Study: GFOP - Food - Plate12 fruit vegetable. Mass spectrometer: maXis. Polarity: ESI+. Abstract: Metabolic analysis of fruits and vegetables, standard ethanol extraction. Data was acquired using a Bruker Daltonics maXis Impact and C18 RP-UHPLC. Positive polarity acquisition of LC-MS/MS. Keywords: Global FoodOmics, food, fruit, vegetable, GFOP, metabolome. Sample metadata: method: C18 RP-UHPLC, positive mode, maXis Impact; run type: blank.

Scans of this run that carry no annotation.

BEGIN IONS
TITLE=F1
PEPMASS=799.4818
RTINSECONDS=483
796.548 3
799.483 100
END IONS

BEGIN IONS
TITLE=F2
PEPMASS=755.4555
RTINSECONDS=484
486.072 2
752.514 2
755.458 100
END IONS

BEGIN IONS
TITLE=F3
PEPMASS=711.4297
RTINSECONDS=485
367.273 2
399.218 1
707.491 2
708.494 3
711.430 100
END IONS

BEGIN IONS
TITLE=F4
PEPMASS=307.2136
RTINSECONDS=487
137.011 9
153.005 14
155.021 37
156.021 6
157.002 5
171.015 100
172.014 17
173.014 7
223.119 5
239.116 5
END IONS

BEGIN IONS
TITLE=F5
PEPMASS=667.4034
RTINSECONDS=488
155.021 8
171.016 24
347.237 9
347.738 5
391.307 13
392.311 5
622.026 9
643.594 10
644.600 4
667.404 100
END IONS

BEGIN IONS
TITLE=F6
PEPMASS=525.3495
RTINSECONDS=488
522.595 12
522.845 5
523.599 6
525.352 100
END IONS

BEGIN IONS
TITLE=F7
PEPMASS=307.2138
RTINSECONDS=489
121.015 5
137.008 5
153.001 8
155.020 30
156.020 8
157.004 8
171.016 100
172.018 12
173.013 8
305.307 9
END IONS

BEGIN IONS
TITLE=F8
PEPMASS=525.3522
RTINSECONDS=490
522.341 3
522.599 10
522.840 4
523.346 4
523.602 5
525.351 100
END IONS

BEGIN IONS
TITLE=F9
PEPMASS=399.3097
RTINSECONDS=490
311.297 42
312.305 8
399.310 100
END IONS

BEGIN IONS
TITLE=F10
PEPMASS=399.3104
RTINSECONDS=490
311.296 44
312.299 9
399.311 100
END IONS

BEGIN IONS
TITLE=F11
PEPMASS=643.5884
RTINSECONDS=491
153.004 11
155.019 27
171.015 100
172.016 15
173.014 7
189.025 7
391.307 52
392.312 14
407.303 7
643.588 29
END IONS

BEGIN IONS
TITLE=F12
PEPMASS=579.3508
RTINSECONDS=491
227.130 3
483.369 6
484.378 3
576.416 18
577.422 5
579.351 100
END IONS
